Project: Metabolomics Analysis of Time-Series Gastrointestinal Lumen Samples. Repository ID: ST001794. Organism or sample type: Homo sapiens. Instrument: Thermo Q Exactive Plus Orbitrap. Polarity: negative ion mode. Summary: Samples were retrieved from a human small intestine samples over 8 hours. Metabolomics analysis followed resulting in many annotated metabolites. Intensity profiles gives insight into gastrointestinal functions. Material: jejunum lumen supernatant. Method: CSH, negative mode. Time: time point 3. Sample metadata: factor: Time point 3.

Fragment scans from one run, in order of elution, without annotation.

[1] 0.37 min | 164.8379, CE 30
-----
82.9521=38
121.0277=630
127.8953=35
128.9728=450
131.0942=22
141.0575=24
149.0083=30
164.8353=999
-----

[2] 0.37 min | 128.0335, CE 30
-----
79.3620=190
114.4231=194
128.0334=999
-----

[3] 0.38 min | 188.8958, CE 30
-----
79.9556=21
82.9524=999
109.0277=251
188.8959=37
-----

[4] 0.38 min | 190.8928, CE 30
-----
71.9858=36
76.9121=39
82.9523=977
84.9494=999
85.0278=68
99.0071=61
99.0878=38
109.0280=172
111.0068=54
147.0443=57
-----

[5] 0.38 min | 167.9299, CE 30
-----
82.9521=30
132.8660=999
-----

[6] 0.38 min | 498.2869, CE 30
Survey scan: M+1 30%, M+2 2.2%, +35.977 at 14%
-----
124.5680=10
498.2867=999
-----

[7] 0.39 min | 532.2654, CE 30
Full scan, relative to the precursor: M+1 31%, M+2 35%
-----
82.9524=999
197.0467=39
-----

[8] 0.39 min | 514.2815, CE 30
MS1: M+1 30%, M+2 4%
-----
196.8784=7
514.2814=999
-----

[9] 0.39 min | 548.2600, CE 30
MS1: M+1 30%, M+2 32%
-----
82.9524=999
197.0593=27
197.0814=45
-----

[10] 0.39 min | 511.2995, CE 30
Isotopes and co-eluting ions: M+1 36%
-----
74.0229=49
203.2063=75
448.3040=999
451.3296=47
-----

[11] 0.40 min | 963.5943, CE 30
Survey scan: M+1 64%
-----
498.2870=999
514.2812=103
-----

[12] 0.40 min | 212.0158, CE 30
-----
92.0488=288
134.0266=54
136.0420=244
140.9997=354
146.0956=520
148.1114=999
156.0109=235
-----

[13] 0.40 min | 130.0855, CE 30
-----
100.3195=16
130.0856=999
-----

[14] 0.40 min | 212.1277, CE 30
-----
92.0488=333
134.0264=66
136.0417=239
140.9997=324
146.0958=467
148.1113=999
156.0108=228
197.1595=72
-----

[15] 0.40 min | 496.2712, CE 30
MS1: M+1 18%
-----
95.0931=6
124.0884=6
198.1667=34
375.8408=7
387.8504=7
476.2942=64
496.2712=999
-----

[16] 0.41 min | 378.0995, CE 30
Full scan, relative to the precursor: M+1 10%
-----
298.1432=999
342.1090=21
378.0996=522
-----

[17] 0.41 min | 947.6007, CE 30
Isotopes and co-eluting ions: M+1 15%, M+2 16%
-----
188.2192=95
201.2580=111
467.3602=93
498.2882=999
671.1613=97
-----

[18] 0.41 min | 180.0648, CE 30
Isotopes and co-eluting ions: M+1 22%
-----
72.0073=166
74.0229=22
93.0328=179
119.0484=399
163.0383=699
180.0650=999
-----

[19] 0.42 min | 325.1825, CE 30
-----
84.8781=79
87.0315=72
89.7178=66
90.4898=83
108.4731=73
110.5716=76
117.1972=72
201.6896=171
269.5618=90
325.1825=999
-----

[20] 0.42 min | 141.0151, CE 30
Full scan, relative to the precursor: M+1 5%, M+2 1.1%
-----
78.3605=810
101.3076=999
120.3208=749
-----

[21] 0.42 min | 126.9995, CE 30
-----
76.2329=999
-----

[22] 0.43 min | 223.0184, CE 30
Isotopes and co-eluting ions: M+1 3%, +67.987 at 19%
-----
141.0150=999
-----

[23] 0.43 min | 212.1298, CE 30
-----
92.0487=333
134.0262=52
136.0420=242
140.9997=305
146.0956=502
148.1113=999
156.0107=213
-----

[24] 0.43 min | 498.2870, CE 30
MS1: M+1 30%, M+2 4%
-----
498.1502=6
498.2868=999
498.4248=6
498.4618=11
-----

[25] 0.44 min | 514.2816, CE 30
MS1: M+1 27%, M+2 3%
-----
514.0999=9
514.1365=6
514.2814=999
514.4243=6
514.4651=6
514.5124=7
-----

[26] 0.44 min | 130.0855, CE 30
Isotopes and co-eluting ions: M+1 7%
-----
115.9190=15
130.0855=999
-----

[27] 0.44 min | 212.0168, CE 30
-----
92.0488=312
134.0258=57
136.0419=246
140.9997=329
146.0958=506
148.1113=999
156.0105=206
196.9674=97
-----

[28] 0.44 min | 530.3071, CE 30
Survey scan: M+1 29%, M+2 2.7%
-----
74.0220=249
386.3044=22
448.3044=999
452.2757=97
470.2859=247
530.3073=169
-----

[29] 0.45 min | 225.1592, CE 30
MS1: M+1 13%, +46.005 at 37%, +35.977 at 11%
-----
81.0329=35
83.0485=417
125.0703=24
143.0807=28
207.1489=96
208.9748=63
225.1593=999
-----

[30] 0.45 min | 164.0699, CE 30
-----
72.0074=249
122.0344=56
136.0384=40
147.0433=999
164.0699=600
-----

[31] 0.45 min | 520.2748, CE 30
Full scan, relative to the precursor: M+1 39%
-----
84.0073=77
113.0336=147
127.0493=34
129.1014=611
138.0543=70
167.0808=88
170.0554=43
172.1071=20
185.0894=24
202.0806=24
203.2093=22
211.1442=36
219.0760=228
224.1751=268
228.1713=22
267.1812=86
268.1657=435
285.1915=456
339.2023=32
382.2080=91
414.2324=123
488.2467=181
500.2453=40
502.2565=242
518.2522=40
520.2719=999
-----

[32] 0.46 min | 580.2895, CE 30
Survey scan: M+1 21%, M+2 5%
-----
498.2870=999
580.2946=25
-----

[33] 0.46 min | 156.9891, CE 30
-----
89.0226=999
93.0523=83
96.9748=93
97.1028=61
113.0957=113
113.9245=658
-----

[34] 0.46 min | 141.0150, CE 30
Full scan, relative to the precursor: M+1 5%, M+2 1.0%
-----
75.4577=894
113.9517=999
-----

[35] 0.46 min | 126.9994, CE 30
-----
126.9034=999
127.0741=755
-----

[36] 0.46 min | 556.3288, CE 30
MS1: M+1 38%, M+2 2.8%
-----
139.0773=12
139.0905=7
556.3282=999
-----

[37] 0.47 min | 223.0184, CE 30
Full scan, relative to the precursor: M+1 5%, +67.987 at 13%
-----
141.0151=999
-----

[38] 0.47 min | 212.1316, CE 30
-----
92.0488=324
136.0419=247
140.9997=303
146.0958=536
148.1113=999
156.0106=229
198.7620=62
-----

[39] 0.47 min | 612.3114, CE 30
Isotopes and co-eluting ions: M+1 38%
-----
74.0230=119
203.2068=22
448.3042=999
470.2853=73
530.3080=256
-----

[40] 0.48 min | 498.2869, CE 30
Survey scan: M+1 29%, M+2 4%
-----
124.5678=11
197.3886=10
498.2870=999
-----

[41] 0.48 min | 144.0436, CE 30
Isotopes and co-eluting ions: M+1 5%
-----
144.0436=999
-----

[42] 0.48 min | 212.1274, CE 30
-----
92.0488=357
134.0260=53
136.0419=227
140.9998=404
146.0957=488
148.1113=999
156.0107=237
-----

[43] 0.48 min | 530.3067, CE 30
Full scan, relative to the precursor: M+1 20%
-----
74.0230=171
448.3044=999
470.2840=58
530.3040=182
-----

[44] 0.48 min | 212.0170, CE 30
-----
92.0488=309
136.0420=269
140.9998=343
146.0957=515
148.1114=999
156.0108=270
-----

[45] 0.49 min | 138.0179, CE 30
-----
102.9702=13
108.0199=416
138.0178=999
-----

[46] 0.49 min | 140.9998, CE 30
-----
92.0875=866
98.3309=776
127.5635=999
129.3723=817
-----

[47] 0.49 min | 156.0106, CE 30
-----
78.9719=15
79.9794=39
92.0488=450
100.9989=11
146.0591=21
156.0107=999
-----

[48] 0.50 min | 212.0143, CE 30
-----
92.0488=300
136.0420=246
140.9996=342
146.0957=504
148.1113=999
156.0105=239
-----

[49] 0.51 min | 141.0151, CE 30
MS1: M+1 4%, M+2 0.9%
-----
84.1493=999
94.3726=859
-----

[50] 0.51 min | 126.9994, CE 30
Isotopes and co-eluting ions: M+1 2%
-----
81.0140=895
88.1691=999
-----

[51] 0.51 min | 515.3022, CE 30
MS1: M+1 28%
-----
96.9584=15
128.8332=6
515.3019=999
-----
